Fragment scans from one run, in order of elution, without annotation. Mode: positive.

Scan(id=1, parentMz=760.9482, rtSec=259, peak_list={339.270: 8, 397.272: 8, 462.267: 5, 464.282: 100, 465.283: 35, 466.285: 7, 482.291: 18, 483.292: 6, 486.262: 8, 500.299: 17, 501.305: 4, 504.276: 21, 505.272: 7, 522.171: 4, 522.286: 73, 523.289: 19, 524.287: 7})

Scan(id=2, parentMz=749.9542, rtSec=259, peak_list={339.267: 5, 464.281: 100, 465.284: 32, 466.284: 9, 482.291: 20, 483.296: 6, 500.301: 15, 501.305: 5})

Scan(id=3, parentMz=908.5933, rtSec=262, peak_list={339.266: 4, 464.281: 100, 465.285: 28, 466.283: 8, 482.292: 15, 483.294: 4, 500.303: 12})

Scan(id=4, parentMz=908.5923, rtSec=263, peak_list={339.267: 6, 464.281: 100, 465.284: 29, 466.283: 9, 482.292: 13, 483.293: 4, 500.302: 10})

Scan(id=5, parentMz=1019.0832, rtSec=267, peak_list={462.265: 27, 463.266: 10, 464.282: 100, 465.284: 30, 466.281: 10, 480.275: 19, 481.282: 9, 482.292: 37, 483.296: 14, 498.289: 16, 499.294: 6, 500.303: 65, 501.303: 23, 502.303: 7, 504.272: 6, 516.297: 9, 522.285: 55, 523.289: 12})

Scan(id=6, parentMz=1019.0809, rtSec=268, peak_list={462.268: 21, 463.262: 10, 464.282: 100, 465.285: 33, 466.279: 9, 480.276: 17, 481.279: 7, 482.292: 38, 483.293: 17, 484.293: 6, 498.286: 17, 499.290: 8, 500.301: 60, 501.305: 20, 502.298: 7, 516.298: 8, 522.284: 48, 523.290: 10})

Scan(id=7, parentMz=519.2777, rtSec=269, peak_list={126.019: 11, 148.003: 30, 208.062: 9, 215.176: 6, 319.241: 7, 337.253: 11, 339.266: 19, 340.273: 7, 397.266: 19, 462.267: 17, 463.265: 10, 464.281: 100, 465.283: 30, 466.280: 7, 486.263: 40, 502.229: 17, 503.227: 6, 504.272: 35})

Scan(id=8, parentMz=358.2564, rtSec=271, peak_list={95.084: 93, 96.085: 5, 137.091: 5, 137.130: 100, 138.136: 11, 144.099: 22, 145.045: 13, 155.142: 41, 156.143: 4, 283.115: 5, 299.187: 12, 358.257: 86})

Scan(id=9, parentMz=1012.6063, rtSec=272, peak_list={462.265: 7, 464.281: 100, 465.285: 32, 466.282: 8, 482.292: 19, 483.295: 6, 500.303: 17, 501.307: 5, 504.274: 4, 522.284: 17, 523.288: 5})

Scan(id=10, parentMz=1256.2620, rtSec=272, peak_list={430.296: 7, 464.281: 52, 465.282: 17, 466.314: 12, 467.316: 5, 482.296: 42, 483.296: 15, 500.304: 100, 501.307: 34, 502.306: 16, 503.304: 5, 522.283: 19, 965.607: 5, 999.606: 33, 1000.612: 22, 1001.612: 13, 1002.606: 8, 1021.589: 11})

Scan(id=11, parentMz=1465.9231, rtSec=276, peak_list={412.281: 7, 430.295: 14, 448.304: 16, 464.279: 42, 465.282: 15, 466.315: 63, 467.306: 17, 482.288: 30, 483.295: 11, 500.304: 100, 501.307: 36, 502.296: 8, 965.619: 30, 966.607: 20, 967.637: 11, 999.609: 29, 1000.606: 20, 1001.596: 14})

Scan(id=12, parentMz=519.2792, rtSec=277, peak_list={126.020: 11, 148.002: 41, 208.064: 14, 215.177: 8, 321.255: 9, 337.249: 11, 339.265: 22, 361.249: 6, 397.269: 27, 462.264: 20, 463.267: 8, 464.281: 100, 465.285: 33, 466.280: 11, 486.263: 55, 502.228: 23, 503.234: 8, 504.273: 33})

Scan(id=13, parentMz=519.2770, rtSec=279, peak_list={126.020: 9, 148.002: 39, 208.064: 10, 215.179: 9, 319.240: 8, 321.251: 8, 337.251: 11, 339.266: 23, 397.271: 26, 462.263: 14, 463.265: 10, 464.280: 100, 465.286: 32, 466.285: 12, 486.264: 58, 502.232: 22, 503.228: 7, 504.272: 31})

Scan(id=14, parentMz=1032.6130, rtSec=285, peak_list={464.281: 100, 465.285: 31, 466.285: 8, 482.290: 25, 483.294: 8, 500.302: 26, 501.310: 7, 538.253: 5})

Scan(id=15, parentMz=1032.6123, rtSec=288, peak_list={399.320: 5, 464.280: 100, 465.285: 30, 466.284: 10, 482.292: 26, 483.296: 7, 497.294: 5, 500.303: 28, 501.304: 8, 538.250: 5})

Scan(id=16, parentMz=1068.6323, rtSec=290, peak_list={285.256: 33, 286.260: 10, 339.267: 5, 357.277: 33, 358.278: 10, 375.286: 5, 464.281: 100, 465.284: 31, 466.283: 7, 482.292: 20, 483.296: 6, 500.304: 18, 501.306: 5})

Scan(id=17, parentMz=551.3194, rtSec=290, peak_list={104.104: 19, 135.116: 7, 147.114: 14, 161.131: 8, 175.147: 9, 184.071: 100, 189.162: 7, 195.134: 9, 201.163: 10, 215.176: 15, 229.195: 7, 243.211: 11, 261.185: 11, 357.276: 95, 358.283: 28, 381.313: 18, 399.323: 23, 475.340: 12})

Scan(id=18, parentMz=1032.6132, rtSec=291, peak_list={464.281: 100, 465.286: 30, 466.282: 7, 479.281: 5, 482.292: 26, 483.295: 9, 497.295: 4, 500.304: 29, 501.308: 9})

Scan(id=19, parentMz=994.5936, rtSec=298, peak_list={339.264: 5, 464.280: 100, 465.286: 24, 466.283: 6, 482.292: 13, 483.296: 5, 500.303: 6})

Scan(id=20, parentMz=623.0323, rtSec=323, peak_list={289.940: 8, 329.956: 6, 331.949: 15, 351.964: 8, 353.959: 6, 393.972: 21, 413.976: 15, 415.969: 13, 455.989: 17, 457.982: 5, 475.991: 28, 477.987: 36, 478.984: 6, 539.917: 9, 540.007: 100, 541.011: 13, 558.016: 31, 623.031: 92})

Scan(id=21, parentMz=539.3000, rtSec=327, peak_list={184.072: 33, 441.331: 87, 442.334: 25, 443.339: 5, 459.343: 100, 460.346: 27, 461.353: 6})

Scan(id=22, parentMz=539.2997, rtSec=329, peak_list={104.105: 17, 146.980: 21, 184.071: 99, 335.255: 12, 441.332: 100, 442.337: 30, 443.339: 6, 459.343: 79, 460.343: 26, 461.338: 4, 481.231: 84, 482.237: 13})

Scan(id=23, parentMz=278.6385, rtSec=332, peak_list={104.103: 24, 112.991: 13, 124.998: 14, 131.000: 20, 149.015: 23, 162.949: 8, 167.018: 8, 181.030: 8, 184.073: 100, 185.079: 7, 190.960: 15, 198.962: 12, 203.070: 6, 216.978: 36, 228.976: 14, 240.103: 16, 255.005: 6, 258.040: 6})

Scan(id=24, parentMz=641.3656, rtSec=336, peak_list={109.097: 11, 165.081: 9, 184.072: 11, 188.089: 22, 199.024: 8, 217.024: 14, 321.141: 11, 331.139: 9, 337.272: 65, 338.270: 16, 421.168: 8, 421.233: 47, 422.246: 8, 465.326: 43, 466.331: 10, 556.289: 9, 639.355: 9, 641.369: 100})

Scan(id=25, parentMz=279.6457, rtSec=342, peak_list={104.104: 7, 124.999: 23, 149.004: 7, 149.022: 10, 154.942: 9, 167.023: 10, 181.024: 14, 184.031: 10, 184.073: 100, 185.074: 7, 190.957: 7, 198.970: 6, 216.938: 6, 216.978: 10, 224.105: 6, 228.976: 13, 240.099: 50, 241.103: 6})

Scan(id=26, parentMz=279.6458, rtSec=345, peak_list={104.105: 22, 112.989: 8, 124.996: 9, 131.002: 10, 136.928: 6, 149.011: 18, 167.022: 10, 184.072: 100, 185.076: 5, 190.960: 10, 198.966: 5, 216.977: 28, 228.976: 20, 240.097: 12, 244.021: 8, 246.988: 8, 254.998: 5, 258.038: 8})

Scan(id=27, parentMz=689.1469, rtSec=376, peak_list={104.107: 9, 184.074: 52, 185.070: 5, 341.088: 4, 342.100: 5, 349.059: 61, 349.237: 18, 350.067: 16, 350.232: 5, 362.989: 4, 363.076: 100, 364.078: 19, 365.091: 9, 365.135: 34, 366.120: 6, 367.054: 9, 381.083: 6, 421.228: 10})

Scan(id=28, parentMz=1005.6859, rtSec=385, peak_list={104.105: 11, 184.070: 30, 506.360: 5, 524.367: 100, 525.373: 28, 526.380: 5})

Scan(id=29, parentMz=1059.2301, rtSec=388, peak_list={104.103: 13, 184.073: 14, 487.276: 7, 518.321: 7, 522.349: 5, 524.368: 100, 525.282: 5, 525.369: 29, 526.388: 5, 546.275: 13, 546.350: 92, 547.351: 39, 548.357: 7, 1047.745: 12, 1048.753: 6, 1049.738: 4})

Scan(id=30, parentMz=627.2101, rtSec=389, peak_list={301.139: 100, 302.138: 13, 349.056: 15})

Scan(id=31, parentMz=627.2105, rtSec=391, peak_list={184.072: 5, 301.139: 100, 302.142: 18, 346.270: 19, 349.055: 13})

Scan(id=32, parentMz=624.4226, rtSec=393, peak_list={301.139: 49, 302.143: 7, 327.077: 11, 346.271: 30, 347.276: 7, 349.059: 4, 393.968: 5, 475.996: 4, 477.988: 7, 540.008: 19, 558.016: 5, 622.029: 100})

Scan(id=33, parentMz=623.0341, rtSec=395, peak_list={184.073: 14, 289.939: 11, 301.137: 63, 327.078: 57, 328.076: 11, 331.954: 17, 346.271: 10, 347.220: 14, 393.972: 24, 413.976: 14, 415.971: 15, 455.988: 22, 475.988: 23, 477.987: 42, 540.005: 100, 541.012: 15, 558.020: 33, 623.030: 93})

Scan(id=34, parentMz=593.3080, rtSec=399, peak_list={245.077: 6, 301.140: 51, 302.144: 8, 315.156: 100, 316.156: 23})

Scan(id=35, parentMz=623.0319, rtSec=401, peak_list={184.071: 11, 289.942: 11, 301.140: 33, 327.078: 31, 331.952: 14, 333.950: 10, 351.962: 13, 393.965: 31, 413.978: 13, 415.972: 17, 455.986: 22, 457.987: 9, 475.992: 26, 477.986: 41, 540.008: 100, 541.013: 20, 558.022: 33, 623.030: 93})

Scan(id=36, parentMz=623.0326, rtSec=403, peak_list={184.070: 25, 283.020: 12, 301.140: 24, 322.267: 9, 327.075: 16, 331.953: 16, 351.953: 8, 393.972: 29, 413.978: 18, 415.974: 18, 455.986: 18, 475.993: 22, 477.991: 44, 478.988: 9, 540.004: 100, 541.014: 11, 558.012: 28, 623.032: 99})

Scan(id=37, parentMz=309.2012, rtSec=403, peak_list={111.039: 7, 111.091: 4, 111.110: 5, 135.114: 4, 143.000: 4, 149.017: 14, 163.043: 5, 181.085: 5, 184.071: 5, 216.980: 7, 221.145: 10, 229.217: 4, 249.140: 4, 256.003: 6, 272.998: 4, 277.260: 4, 309.197: 100})

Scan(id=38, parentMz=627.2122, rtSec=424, peak_list={184.072: 5, 301.139: 100, 302.135: 11, 349.058: 15, 624.039: 4})

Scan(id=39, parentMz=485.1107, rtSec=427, peak_list={184.071: 15, 185.071: 2, 223.062: 6, 224.066: 6, 225.044: 11, 226.041: 3, 227.037: 6, 229.033: 2, 283.013: 2, 283.052: 3, 299.058: 6, 300.068: 3, 301.057: 9, 302.061: 4, 319.101: 2, 341.299: 3, 375.175: 2, 485.111: 100})

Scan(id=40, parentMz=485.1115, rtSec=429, peak_list={121.104: 5, 129.067: 5, 134.030: 5, 184.072: 38, 263.047: 62, 263.998: 5, 264.049: 4, 304.078: 4, 319.042: 5, 319.109: 91, 320.113: 7, 375.170: 100, 376.141: 13, 376.173: 15, 403.218: 5, 431.243: 7, 483.332: 4, 485.110: 20})

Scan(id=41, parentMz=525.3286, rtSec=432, peak_list={104.105: 14, 184.072: 100, 185.073: 6, 224.029: 6, 341.303: 28, 342.307: 8})

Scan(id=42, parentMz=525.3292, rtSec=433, peak_list={104.105: 14, 124.998: 6, 155.009: 4, 184.072: 100, 185.076: 7, 224.032: 5, 341.301: 29, 342.306: 7})

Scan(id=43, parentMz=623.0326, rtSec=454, peak_list={184.074: 11, 199.019: 10, 267.938: 7, 301.141: 9, 331.954: 14, 351.955: 7, 393.966: 23, 413.979: 21, 415.969: 9, 455.987: 17, 457.987: 8, 475.993: 20, 477.989: 37, 540.007: 96, 540.998: 12, 557.965: 10, 558.019: 30, 623.029: 100})

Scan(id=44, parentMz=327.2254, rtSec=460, peak_list={111.116: 16, 124.124: 11, 139.105: 10, 149.129: 10, 152.058: 61, 153.067: 36, 161.135: 9, 164.145: 15, 202.085: 11, 215.011: 10, 228.089: 14, 229.104: 15, 233.036: 100, 234.038: 10, 251.044: 71, 284.296: 25, 309.070: 10, 327.228: 19})

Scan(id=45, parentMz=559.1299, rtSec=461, peak_list={136.058: 2, 184.072: 3, 223.060: 3, 225.046: 2, 226.047: 1, 227.041: 2, 285.007: 2, 286.005: 1, 287.008: 2, 299.061: 2, 300.063: 1, 301.058: 3, 357.065: 2, 358.063: 2, 539.237: 2, 557.229: 2, 557.251: 2, 559.129: 100})

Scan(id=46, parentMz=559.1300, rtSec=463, peak_list={112.026: 3, 184.073: 20, 197.130: 3, 223.062: 4, 225.051: 6, 227.038: 3, 282.066: 3, 285.014: 4, 301.026: 3, 301.058: 7, 358.069: 3, 359.066: 3, 359.233: 3, 513.264: 3, 539.241: 11, 540.257: 6, 557.246: 7, 559.130: 100})

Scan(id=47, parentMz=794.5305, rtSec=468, peak_list={146.982: 10, 184.072: 100, 185.075: 10, 186.077: 6, 611.464: 28, 612.466: 12, 735.460: 17, 736.467: 8, 794.534: 9})

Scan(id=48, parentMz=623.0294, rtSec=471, peak_list={184.075: 8, 199.018: 7, 289.946: 6, 301.139: 5, 331.951: 14, 351.956: 9, 393.968: 18, 395.960: 6, 413.979: 11, 415.972: 10, 455.983: 19, 457.985: 9, 475.993: 23, 477.986: 41, 540.007: 100, 541.006: 10, 558.014: 37, 623.033: 87})

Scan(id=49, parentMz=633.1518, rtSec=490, peak_list={199.022: 2, 223.062: 2, 225.047: 1, 225.064: 1, 227.046: 1, 285.009: 2, 286.991: 1, 287.998: 1, 299.060: 1, 300.062: 1, 301.060: 2, 329.245: 1, 355.064: 1, 357.063: 2, 359.033: 1, 361.028: 1, 373.093: 1, 633.151: 100})

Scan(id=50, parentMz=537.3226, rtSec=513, peak_list={495.272: 100, 496.275: 28, 497.283: 7, 535.271: 24, 537.318: 70})

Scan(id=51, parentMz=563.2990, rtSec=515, peak_list={449.277: 6, 521.254: 100, 522.255: 27, 563.302: 56})

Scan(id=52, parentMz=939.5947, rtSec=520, peak_list={184.073: 6, 305.985: 6, 421.194: 6, 421.225: 5, 465.232: 6, 542.489: 9, 619.468: 7, 666.480: 10, 667.451: 4, 667.492: 6, 668.485: 4, 725.542: 12, 726.542: 4, 743.460: 5, 776.518: 6, 802.538: 6, 937.564: 5, 939.599: 100})

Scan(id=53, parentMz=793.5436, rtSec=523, peak_list={146.981: 14, 184.071: 100, 185.074: 7, 542.491: 30, 543.491: 14, 613.486: 5, 666.484: 36, 667.485: 14, 668.491: 5, 725.553: 30, 726.562: 11})

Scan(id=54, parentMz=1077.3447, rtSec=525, peak_list={184.071: 6, 666.480: 16, 667.486: 5, 725.372: 6, 725.557: 100, 726.471: 8, 726.560: 40, 727.555: 10, 802.529: 5})

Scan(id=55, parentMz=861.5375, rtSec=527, peak_list={146.980: 34, 184.066: 21, 421.233: 8, 542.488: 70, 543.490: 34, 666.356: 7, 666.484: 100, 667.366: 7, 667.484: 46, 668.440: 6, 668.486: 8, 725.557: 84, 726.489: 9, 726.557: 44, 727.545: 11, 737.453: 7, 743.453: 6, 802.516: 7})

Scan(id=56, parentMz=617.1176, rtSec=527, peak_list={165.091: 1, 184.074: 2, 215.127: 1, 223.062: 2, 224.029: 1, 225.041: 2, 226.051: 1, 227.040: 1, 241.091: 1, 299.064: 4, 300.061: 2, 301.057: 6, 355.055: 1, 356.071: 1, 357.072: 3, 358.068: 1, 445.324: 1, 617.118: 100})

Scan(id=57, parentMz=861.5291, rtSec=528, peak_list={146.979: 19, 164.988: 5, 184.067: 18, 502.494: 5, 542.384: 10, 542.486: 73, 543.495: 26, 544.502: 6, 666.481: 89, 667.493: 41, 668.492: 9, 725.560: 100, 726.556: 36, 727.550: 7, 737.454: 6, 743.475: 5, 802.472: 5, 802.536: 8})

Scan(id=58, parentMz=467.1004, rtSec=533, peak_list={97.101: 1, 98.988: 1, 129.053: 1, 148.080: 1, 149.103: 1, 167.065: 1, 185.091: 1, 185.113: 2, 329.168: 1, 361.029: 2, 403.357: 1, 447.307: 1, 465.236: 2, 465.301: 1, 467.097: 100})

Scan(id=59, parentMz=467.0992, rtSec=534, peak_list={135.004: 5, 173.112: 3, 189.022: 4, 265.064: 3, 300.215: 3, 360.971: 2, 369.227: 2, 465.217: 3, 465.250: 3, 467.101: 100})

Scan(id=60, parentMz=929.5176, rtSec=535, peak_list={146.978: 28, 206.026: 7, 326.068: 7, 421.228: 16, 485.352: 15, 542.492: 30, 543.484: 14, 625.526: 7, 666.422: 17, 666.483: 87, 667.490: 37, 725.364: 7, 725.557: 100, 726.468: 9, 726.560: 56, 727.559: 11, 727.587: 9, 743.478: 6})

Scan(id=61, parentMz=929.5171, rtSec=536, peak_list={146.981: 17, 308.050: 8, 326.054: 7, 421.225: 42, 422.244: 17, 485.363: 7, 542.489: 35, 543.498: 13, 619.466: 11, 625.502: 16, 666.489: 74, 667.483: 39, 668.502: 10, 725.414: 8, 725.555: 100, 726.569: 66, 727.574: 13, 802.551: 12})

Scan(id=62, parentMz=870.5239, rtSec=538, peak_list={113.944: 7, 146.981: 53, 184.038: 8, 184.072: 100, 185.074: 10, 421.228: 36, 422.239: 12, 542.492: 11, 597.453: 7, 619.471: 18, 620.462: 18, 691.530: 8, 725.566: 9, 743.442: 21, 744.457: 12, 802.529: 35, 803.435: 8, 803.543: 20})

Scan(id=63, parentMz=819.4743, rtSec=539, peak_list={146.981: 4, 184.072: 62, 321.140: 14, 421.230: 100, 422.237: 18})

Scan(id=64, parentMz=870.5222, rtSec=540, peak_list={146.981: 54, 184.071: 100, 200.953: 9, 226.944: 9, 421.237: 22, 422.214: 9, 542.438: 8, 542.485: 9, 597.485: 16, 619.466: 39, 620.463: 24, 666.466: 14, 725.557: 15, 726.552: 8, 743.459: 24, 744.473: 11, 802.526: 40, 803.539: 28})

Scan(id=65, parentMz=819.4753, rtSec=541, peak_list={146.979: 6, 184.071: 49, 321.142: 13, 421.231: 100, 422.232: 20})

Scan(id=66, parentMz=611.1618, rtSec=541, peak_list={104.102: 2, 135.001: 4, 200.954: 8, 226.947: 3, 227.036: 3, 255.230: 7, 270.969: 4, 283.149: 2, 283.262: 40, 284.262: 12, 311.294: 6, 321.125: 3, 421.243: 7, 422.241: 5, 544.267: 7, 571.204: 2, 572.244: 2, 611.163: 100})

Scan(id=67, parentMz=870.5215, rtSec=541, peak_list={146.976: 39, 164.990: 10, 184.072: 100, 421.228: 44, 542.488: 21, 597.483: 20, 598.483: 14, 619.354: 10, 619.478: 33, 620.450: 16, 620.490: 15, 666.490: 20, 667.489: 10, 725.555: 17, 743.458: 37, 744.472: 13, 802.538: 52, 803.534: 26})

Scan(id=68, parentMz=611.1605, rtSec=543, peak_list={134.999: 6, 200.944: 10, 210.181: 5, 255.218: 13, 270.968: 7, 283.263: 100, 284.267: 27, 311.296: 9, 312.293: 7, 321.152: 9, 384.367: 5, 415.999: 5, 421.231: 12, 422.249: 5, 470.060: 5, 544.271: 7, 609.288: 7, 611.162: 60})

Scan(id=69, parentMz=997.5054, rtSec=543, peak_list={146.985: 8, 158.961: 6, 226.947: 7, 421.228: 18, 542.489: 23, 619.461: 6, 666.320: 5, 666.350: 7, 666.412: 9, 666.489: 50, 667.469: 18, 725.554: 100, 726.564: 45, 727.566: 12, 776.530: 10, 802.539: 20, 803.545: 15, 824.564: 8})

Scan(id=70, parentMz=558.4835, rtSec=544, peak_list={123.082: 5, 146.980: 15, 158.964: 8, 165.095: 5, 216.921: 9, 217.934: 8, 221.049: 7, 224.917: 5, 226.953: 17, 269.148: 8, 321.138: 14, 355.158: 5, 421.223: 26, 422.235: 10, 439.120: 5, 558.490: 100})

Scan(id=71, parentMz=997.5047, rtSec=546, peak_list={95.089: 8, 146.981: 23, 184.069: 12, 421.240: 12, 542.489: 33, 543.457: 9, 543.487: 12, 619.467: 13, 666.479: 50, 667.483: 19, 725.557: 100, 726.560: 57, 727.534: 12, 727.568: 11, 743.455: 13, 764.529: 9, 802.534: 28, 803.552: 11})

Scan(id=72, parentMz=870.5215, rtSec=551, peak_list={146.980: 94, 184.069: 30, 421.234: 48, 597.498: 22, 598.493: 16, 619.469: 96, 620.397: 15, 620.461: 33, 725.523: 16, 743.454: 56, 744.473: 43, 745.472: 17, 802.317: 10, 802.404: 16, 802.528: 100, 803.545: 62, 804.526: 13, 804.554: 19})

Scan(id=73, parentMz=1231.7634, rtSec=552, peak_list={725.529: 12, 802.531: 16, 1117.605: 17, 1118.631: 26, 1119.579: 11, 1119.651: 16, 1156.675: 12, 1157.542: 11, 1157.692: 74, 1158.705: 71, 1159.695: 35, 1175.693: 18, 1176.698: 10, 1198.749: 34, 1199.772: 17, 1200.763: 17, 1214.765: 11, 1231.769: 100})

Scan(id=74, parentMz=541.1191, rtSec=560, peak_list={301.052: 1, 541.119: 100})

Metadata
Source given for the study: animalia
Instrument: maXis
Preparation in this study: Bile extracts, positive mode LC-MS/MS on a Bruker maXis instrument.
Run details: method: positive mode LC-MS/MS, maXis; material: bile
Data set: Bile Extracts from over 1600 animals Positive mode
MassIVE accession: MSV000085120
